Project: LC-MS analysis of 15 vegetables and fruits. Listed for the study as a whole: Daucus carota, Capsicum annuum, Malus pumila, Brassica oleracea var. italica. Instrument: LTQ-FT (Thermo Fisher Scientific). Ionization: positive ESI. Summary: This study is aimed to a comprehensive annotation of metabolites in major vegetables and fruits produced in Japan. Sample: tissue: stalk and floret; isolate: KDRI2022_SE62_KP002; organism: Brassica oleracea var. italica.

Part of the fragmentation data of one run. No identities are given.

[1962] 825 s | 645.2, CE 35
m/z 359.4 (9) / 513.1 (81) / 525.0 (5) / 555.3 (18) / 585.2 (100) / 627.2 (5).

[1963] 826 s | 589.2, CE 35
m/z 211.2 (28) / 219.1 (13) / 266.1 (20) / 295.1 (28) / 332.3 (33) / 341.3 (15) / 362.6 (16) / 371.8 (21) / 390.6 (27) / 420.7 (14) / 427.0 (29) / 439.2 (39) / 456.8 (27) / 469.4 (33) / 475.5 (18) / 553.5 (14) / 571.1 (100) / 572.2 (15).

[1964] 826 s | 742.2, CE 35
m/z 240.9 (9) / 247.1 (8) / 259.0 (15) / 264.9 (35) / 276.8 (6) / 294.9 (100) / 312.7 (13) / 324.3 (31) / 324.9 (67) / 342.2 (7) / 343.0 (19) / 426.6 (59) / 427.5 (9) / 456.7 (76) / 474.7 (11) / 588.9 (37) / 606.4 (6) / 607.0 (5).

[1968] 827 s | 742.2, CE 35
m/z 229.0 (4) / 240.9 (5) / 247.0 (5) / 258.7 (12) / 265.0 (32) / 277.0 (8) / 294.9 (100) / 312.6 (7) / 324.8 (89) / 342.7 (20) / 426.3 (13) / 426.9 (47) / 456.8 (61) / 474.7 (6) / 588.8 (38) / 606.6 (9).

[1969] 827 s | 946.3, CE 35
m/z 752.4 (100).

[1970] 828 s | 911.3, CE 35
m/z 778.3 (42) / 849.5 (100).

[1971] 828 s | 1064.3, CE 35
m/z 542.1 (100) / 964.1 (53).

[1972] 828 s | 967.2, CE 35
m/z 645.2 (100) / 791.2 (11) / 821.2 (99).

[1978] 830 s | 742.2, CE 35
m/z 229.0 (7) / 241.1 (4) / 247.0 (5) / 258.9 (16) / 265.0 (38) / 276.9 (8) / 294.9 (100) / 312.6 (9) / 324.8 (81) / 342.9 (23) / 426.1 (6) / 426.9 (54) / 444.6 (7) / 456.1 (10) / 456.8 (65) / 474.8 (7) / 588.9 (20) / 606.8 (9).

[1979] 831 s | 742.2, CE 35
m/z 247.0 (25) / 248.1 (10) / 266.0 (10) / 295.0 (100) / 295.8 (26) / 324.8 (61) / 343.0 (27) / 347.5 (16) / 372.9 (12) / 426.8 (51) / 427.6 (9) / 456.8 (72) / 464.3 (16) / 474.6 (10) / 475.8 (28) / 581.3 (10) / 588.7 (11) / 591.9 (9).

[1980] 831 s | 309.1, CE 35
m/z 129.9 (72) / 146.9 (8) / 180.0 (51) / 211.9 (43) / 224.0 (15) / 226.0 (50) / 231.0 (7) / 242.0 (100) / 246.1 (6) / 249.1 (23) / 256.1 (52) / 260.0 (60) / 263.1 (40) / 264.1 (7) / 274.1 (16) / 277.1 (10) / 291.0 (10) / 292.1 (7).

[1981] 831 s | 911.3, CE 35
m/z 617.2 (51) / 647.3 (37) / 849.9 (100) / 893.3 (19).

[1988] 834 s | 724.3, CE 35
m/z 229.0 (6) / 241.0 (6) / 247.0 (9) / 258.9 (15) / 265.0 (39) / 276.8 (5) / 294.9 (100) / 312.8 (7) / 324.1 (8) / 324.8 (67) / 342.8 (27) / 426.3 (14) / 427.0 (39) / 456.3 (13) / 456.9 (36) / 475.0 (7) / 588.7 (20) / 606.7 (13).

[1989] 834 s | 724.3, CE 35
m/z 240.9 (9) / 247.0 (9) / 258.9 (7) / 265.0 (33) / 276.9 (8) / 284.9 (6) / 288.2 (11) / 294.9 (100) / 313.1 (13) / 324.8 (92) / 342.9 (31) / 426.2 (11) / 426.9 (41) / 455.5 (7) / 456.6 (36) / 474.7 (18) / 588.7 (30) / 606.7 (18).

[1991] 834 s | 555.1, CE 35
m/z 196.0 (14) / 312.8 (4) / 357.9 (100) / 392.8 (4) / 437.7 (22) / 474.1 (12) / 474.8 (37).

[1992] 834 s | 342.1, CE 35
m/z 118.0 (100) / 155.9 (4) / 180.0 (6) / 213.0 (9) / 244.1 (9) / 245.1 (17) / 278.0 (16) / 306.0 (9) / 324.2 (25) / 325.2 (6).

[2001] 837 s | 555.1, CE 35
m/z 196.0 (16) / 312.8 (4) / 357.8 (100) / 392.9 (5) / 437.9 (21) / 473.9 (7) / 474.7 (44).

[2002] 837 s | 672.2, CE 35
m/z 335.5 (28) / 455.5 (32) / 471.3 (81) / 543.2 (91) / 556.2 (100).

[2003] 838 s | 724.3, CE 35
m/z 229.0 (10) / 240.8 (6) / 246.9 (10) / 258.9 (15) / 264.9 (40) / 276.9 (6) / 285.1 (7) / 294.9 (100) / 312.7 (9) / 324.8 (80) / 342.7 (38) / 426.2 (7) / 426.9 (51) / 456.1 (10) / 456.8 (45) / 474.8 (18) / 588.8 (22) / 606.8 (13).

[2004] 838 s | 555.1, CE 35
m/z 196.0 (11) / 312.7 (4) / 357.9 (100) / 392.9 (7) / 437.7 (29) / 473.9 (11) / 474.7 (62).

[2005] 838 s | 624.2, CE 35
m/z 421.3 (38) / 425.5 (35) / 510.1 (38) / 606.3 (100).

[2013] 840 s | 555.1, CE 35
m/z 196.0 (16) / 312.8 (5) / 357.8 (100) / 392.9 (5) / 437.7 (26) / 474.0 (6) / 474.7 (44).

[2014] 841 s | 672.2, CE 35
m/z 282.2 (57) / 335.3 (50) / 361.1 (100) / 458.1 (88) / 471.1 (41) / 543.2 (65) / 608.2 (42) / 637.5 (85) / 653.7 (91).

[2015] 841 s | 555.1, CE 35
m/z 196.0 (11) / 312.9 (5) / 357.9 (100) / 392.8 (7) / 437.7 (32) / 473.8 (8) / 474.6 (64).

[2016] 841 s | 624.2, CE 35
m/z 309.6 (26) / 342.9 (76) / 376.1 (38) / 394.4 (40) / 431.8 (64) / 439.3 (52) / 507.0 (100) / 543.6 (57) / 560.2 (31).

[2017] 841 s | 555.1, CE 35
m/z 195.9 (12) / 198.0 (16) / 357.9 (47) / 359.1 (15) / 359.9 (100) / 394.9 (8) / 428.3 (19) / 439.8 (38) / 474.4 (25) / 475.4 (4) / 476.6 (58).

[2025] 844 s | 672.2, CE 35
m/z 226.3 (71) / 425.0 (26) / 429.3 (23) / 450.3 (23) / 462.2 (22) / 467.4 (24) / 492.1 (45) / 510.1 (61) / 543.2 (40) / 549.2 (19) / 554.5 (25) / 556.6 (20) / 567.6 (20) / 573.7 (28) / 581.9 (24) / 654.5 (53) / 655.5 (44) / 662.7 (100).

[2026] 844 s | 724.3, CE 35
m/z 241.0 (7) / 246.9 (7) / 258.9 (13) / 264.9 (35) / 277.0 (10) / 295.0 (100) / 312.6 (7) / 324.3 (12) / 325.0 (63) / 342.0 (7) / 342.9 (18) / 426.3 (14) / 427.0 (37) / 456.4 (29) / 457.1 (22) / 474.8 (11) / 588.7 (18) / 606.8 (9).

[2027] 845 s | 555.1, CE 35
m/z 196.0 (11) / 312.7 (5) / 357.9 (100) / 392.7 (7) / 437.7 (31) / 473.9 (10) / 474.7 (65).

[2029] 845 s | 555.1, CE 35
m/z 195.9 (11) / 198.0 (11) / 277.7 (6) / 298.1 (6) / 314.5 (5) / 357.9 (45) / 359.8 (100) / 394.9 (5) / 427.1 (12) / 428.1 (16) / 438.9 (7) / 439.8 (23) / 474.6 (22) / 475.9 (14) / 476.8 (35) / 539.2 (6).

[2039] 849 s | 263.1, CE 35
m/z 117.9 (100) / 145.9 (66) / 245.0 (5).

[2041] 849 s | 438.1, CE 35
m/z 129.9 (21) / 146.6 (24) / 195.8 (20) / 257.0 (28) / 275.6 (22) / 293.0 (67) / 304.9 (19) / 307.9 (20) / 357.9 (96) / 358.6 (20) / 367.4 (27) / 373.2 (37) / 401.1 (16) / 402.3 (21) / 419.1 (100) / 420.3 (80) / 421.3 (25) / 428.6 (57).

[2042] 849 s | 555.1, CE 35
m/z 196.0 (6) / 298.0 (14) / 299.2 (8) / 345.3 (7) / 357.8 (32) / 358.9 (14) / 360.0 (53) / 427.4 (22) / 428.2 (100) / 439.6 (40) / 465.8 (7) / 476.5 (19) / 482.2 (7) / 493.1 (6) / 512.6 (9) / 520.3 (8) / 538.1 (16) / 539.0 (15).

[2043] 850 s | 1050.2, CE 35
m/z 355.2 (16) / 484.2 (29) / 595.2 (6) / 613.2 (100).

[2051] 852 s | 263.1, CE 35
m/z 117.9 (100) / 145.9 (68) / 244.9 (4).

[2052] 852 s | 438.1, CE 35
m/z 255.8 (14) / 259.1 (13) / 292.9 (41) / 304.0 (21) / 335.2 (11) / 353.1 (13) / 358.2 (29) / 360.1 (11) / 371.5 (14) / 373.3 (49) / 378.1 (21) / 387.4 (10) / 393.4 (16) / 406.0 (40) / 419.2 (100) / 420.0 (69) / 421.1 (25) / 429.2 (32).

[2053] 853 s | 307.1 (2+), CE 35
m/z 129.9 (93) / 242.5 (18) / 243.1 (6) / 269.7 (38) / 272.1 (5) / 275.6 (47) / 289.0 (8) / 298.5 (78) / 299.2 (10) / 355.1 (100) / 356.1 (8) / 381.1 (7) / 409.1 (10) / 484.1 (69) / 485.2 (7) / 538.2 (15).

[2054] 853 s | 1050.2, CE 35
m/z 355.1 (21) / 484.2 (36) / 595.2 (7) / 613.1 (100).

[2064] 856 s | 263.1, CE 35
m/z 117.9 (100) / 145.9 (71) / 245.0 (6).

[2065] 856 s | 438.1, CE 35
m/z 195.9 (20) / 223.1 (18) / 276.0 (20) / 291.1 (19) / 292.5 (42) / 293.1 (100) / 308.0 (63) / 320.2 (18) / 321.1 (58) / 341.2 (21) / 358.1 (49) / 374.0 (26) / 402.2 (28) / 414.1 (22) / 419.1 (62) / 420.1 (68) / 421.1 (27) / 428.4 (21).

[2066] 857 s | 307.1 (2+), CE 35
m/z 129.9 (97) / 242.6 (34) / 269.6 (37) / 270.2 (6) / 275.7 (62) / 289.1 (8) / 298.5 (86) / 299.2 (9) / 355.1 (100) / 356.1 (8) / 381.1 (7) / 409.1 (12) / 484.1 (63) / 485.2 (7) / 538.2 (16).

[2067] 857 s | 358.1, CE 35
m/z 195.9 (100) / 227.1 (5) / 229.1 (18) / 299.3 (10) / 325.2 (11) / 340.2 (13) / 341.1 (6) / 348.9 (4).

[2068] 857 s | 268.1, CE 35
m/z 135.9 (100).

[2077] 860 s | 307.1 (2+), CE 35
m/z 129.9 (100) / 242.6 (34) / 269.6 (28) / 275.6 (47) / 289.2 (10) / 298.5 (79) / 299.2 (10) / 355.1 (97) / 356.2 (6) / 381.1 (5) / 409.1 (13) / 484.1 (63) / 485.2 (5) / 538.1 (19).

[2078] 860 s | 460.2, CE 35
m/z 214.3 (20) / 216.1 (18) / 244.0 (20) / 276.5 (21) / 279.6 (26) / 288.0 (33) / 297.8 (46) / 302.0 (17) / 309.2 (22) / 331.0 (27) / 345.2 (54) / 380.1 (100) / 396.2 (44) / 416.3 (22) / 424.6 (20) / 431.2 (18) / 442.2 (78) / 443.2 (17).

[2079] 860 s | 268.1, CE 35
m/z 135.9 (100).

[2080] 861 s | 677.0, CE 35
m/z 311.2 (66) / 360.2 (20) / 363.1 (22) / 369.2 (20) / 444.0 (54) / 456.9 (18) / 466.3 (23) / 477.2 (24) / 482.5 (41) / 490.2 (31) / 496.7 (24) / 543.3 (45) / 560.4 (29) / 613.2 (41) / 614.3 (37) / 615.7 (20) / 658.2 (100) / 659.0 (69).

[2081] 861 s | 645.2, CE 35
m/z 319.9 (8) / 372.2 (6) / 385.6 (7) / 431.5 (9) / 442.3 (7) / 450.8 (7) / 455.1 (6) / 465.2 (10) / 511.0 (7) / 513.2 (100) / 519.4 (6) / 525.2 (8) / 572.0 (12) / 585.3 (63) / 609.2 (10) / 626.7 (6) / 627.3 (14) / 628.3 (7).

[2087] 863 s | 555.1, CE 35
m/z 196.0 (19) / 312.6 (7) / 357.9 (100) / 392.9 (4) / 437.7 (23) / 474.5 (55).

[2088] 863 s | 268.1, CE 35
m/z 135.9 (100).

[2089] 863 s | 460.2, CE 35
m/z 226.2 (12) / 228.2 (21) / 276.2 (24) / 280.1 (13) / 298.1 (24) / 309.3 (18) / 324.7 (16) / 328.2 (26) / 344.9 (25) / 346.2 (22) / 361.4 (16) / 362.4 (14) / 380.1 (67) / 424.2 (14) / 425.3 (13) / 441.6 (13) / 442.3 (100) / 443.3 (33).

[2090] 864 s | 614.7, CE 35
m/z 355.1 (47) / 356.1 (50) / 357.1 (18) / 467.2 (4) / 484.2 (30) / 485.1 (100) / 486.0 (24) / 596.1 (30) / 597.1 (8).

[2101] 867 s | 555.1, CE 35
m/z 196.0 (15) / 275.6 (8) / 357.9 (100) / 392.7 (6) / 437.7 (21) / 474.7 (45) / 536.1 (6).

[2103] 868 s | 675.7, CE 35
m/z 261.1 (28) / 284.8 (24) / 370.1 (28) / 370.9 (46) / 454.1 (25) / 483.0 (43) / 490.0 (23) / 494.7 (100) / 495.8 (48) / 511.5 (31) / 541.1 (42) / 543.1 (51) / 547.2 (24) / 563.0 (61) / 563.7 (49) / 657.0 (30) / 658.3 (62) / 667.2 (26).

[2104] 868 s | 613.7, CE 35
m/z 355.1 (68) / 466.1 (4) / 484.1 (100) / 595.2 (21).

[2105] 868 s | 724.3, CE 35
m/z 259.0 (17) / 264.9 (36) / 285.0 (12) / 286.9 (10) / 294.2 (11) / 294.9 (99) / 324.8 (100) / 342.7 (32) / 426.8 (36) / 444.9 (13) / 454.7 (10) / 456.7 (65) / 474.8 (36) / 511.2 (12) / 588.6 (15) / 606.7 (26) / 660.4 (10) / 706.0 (9).

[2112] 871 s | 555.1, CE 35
m/z 195.9 (13) / 312.5 (5) / 357.9 (100) / 426.0 (9) / 437.8 (30) / 473.9 (6) / 474.7 (58) / 537.5 (7).

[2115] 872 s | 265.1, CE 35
m/z 85.9 (6) / 201.0 (100).

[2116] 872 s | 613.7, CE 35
m/z 355.1 (65) / 466.1 (5) / 484.1 (100) / 485.1 (4) / 595.2 (22).

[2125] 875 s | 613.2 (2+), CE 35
m/z 355.1 (74) / 466.1 (5) / 484.1 (100) / 595.2 (24).

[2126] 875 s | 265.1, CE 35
m/z 85.9 (6) / 201.0 (100).

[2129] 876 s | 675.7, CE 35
m/z 351.4 (44) / 357.5 (55) / 370.0 (65) / 381.6 (44) / 483.3 (100) / 484.4 (44) / 493.8 (76) / 500.1 (45) / 501.5 (46) / 513.1 (67) / 529.2 (47) / 534.6 (55) / 541.1 (91) / 545.7 (50) / 546.4 (44) / 560.7 (65) / 583.1 (42) / 658.1 (75).

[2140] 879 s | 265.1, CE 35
m/z 85.9 (5) / 201.1 (100).

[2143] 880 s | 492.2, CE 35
m/z 149.9 (100) / 260.0 (7) / 298.0 (12) / 331.2 (8) / 341.2 (6) / 346.9 (8) / 359.2 (23) / 360.1 (20) / 361.2 (17) / 363.0 (7) / 378.5 (11) / 428.3 (7) / 438.2 (10) / 446.7 (6) / 447.7 (10) / 456.1 (7) / 474.1 (38) / 483.3 (9).

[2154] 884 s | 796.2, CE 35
m/z 255.1 (24) / 265.0 (61) / 286.9 (13) / 307.0 (100) / 323.4 (13) / 364.5 (28) / 394.0 (17) / 430.3 (13) / 436.8 (21) / 438.8 (14) / 493.1 (19) / 500.0 (14) / 598.1 (15) / 627.4 (14) / 634.7 (16) / 655.4 (13) / 661.9 (18) / 778.0 (46).

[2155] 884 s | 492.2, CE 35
m/z 149.9 (100) / 203.0 (5) / 217.6 (6) / 275.9 (6) / 317.6 (5) / 341.2 (12) / 359.1 (24) / 360.1 (22) / 363.3 (7) / 372.4 (4) / 377.4 (7) / 378.3 (8) / 392.1 (6) / 428.0 (9) / 446.2 (6) / 473.5 (5) / 474.3 (37) / 475.4 (14).

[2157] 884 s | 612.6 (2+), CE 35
m/z 355.1 (75) / 409.2 (4) / 466.2 (5) / 484.2 (100) / 595.1 (21).

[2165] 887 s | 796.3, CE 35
m/z 246.0 (33) / 255.0 (54) / 264.9 (54) / 272.8 (32) / 288.0 (32) / 307.1 (70) / 322.9 (31) / 324.6 (26) / 357.2 (34) / 359.5 (28) / 364.9 (26) / 402.7 (37) / 438.6 (98) / 460.8 (68) / 552.5 (32) / 646.0 (100) / 752.1 (23) / 777.9 (66).

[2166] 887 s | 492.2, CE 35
m/z 149.9 (100) / 217.8 (10) / 248.9 (13) / 277.4 (10) / 297.9 (10) / 341.0 (13) / 359.1 (18) / 359.9 (22) / 362.9 (17) / 376.3 (10) / 394.0 (12) / 442.7 (9) / 448.2 (14) / 456.0 (18) / 461.9 (24) / 473.4 (36) / 474.2 (23) / 482.6 (11).

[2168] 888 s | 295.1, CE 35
m/z 149.9 (100) / 231.1 (4) / 248.9 (4) / 277.1 (11).

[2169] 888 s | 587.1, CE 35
m/z 196.0 (22) / 325.0 (7) / 344.8 (8) / 357.9 (100) / 394.4 (5) / 395.3 (7) / 411.2 (6) / 425.2 (10) / 437.7 (21) / 457.2 (8) / 458.1 (9) / 469.4 (8) / 489.2 (5) / 497.2 (6) / 506.2 (15) / 506.8 (55) / 568.3 (6) / 569.4 (13).

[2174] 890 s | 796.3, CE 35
m/z 228.8 (13) / 255.0 (59) / 259.2 (13) / 265.0 (49) / 287.0 (17) / 305.3 (29) / 306.7 (27) / 365.3 (23) / 460.9 (19) / 603.7 (12) / 645.1 (23) / 646.2 (85) / 647.2 (22) / 660.2 (18) / 664.3 (13) / 733.9 (16) / 760.3 (18) / 778.1 (100).

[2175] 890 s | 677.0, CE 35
m/z 245.2 (26) / 296.2 (22) / 310.4 (26) / 330.1 (32) / 365.1 (29) / 372.1 (24) / 385.2 (31) / 412.0 (27) / 440.2 (24) / 447.5 (34) / 473.3 (27) / 484.4 (23) / 542.9 (62) / 556.4 (40) / 561.0 (23) / 569.9 (25) / 632.7 (35) / 658.4 (100).

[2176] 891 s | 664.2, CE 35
m/z 211.1 (10) / 255.1 (14) / 264.9 (25) / 307.0 (21) / 364.3 (18) / 365.0 (28) / 436.5 (11) / 454.8 (13) / 460.6 (25) / 472.0 (11) / 496.7 (15) / 514.5 (8) / 524.1 (75) / 542.0 (100) / 566.1 (13) / 592.4 (9) / 627.8 (23) / 628.5 (79).
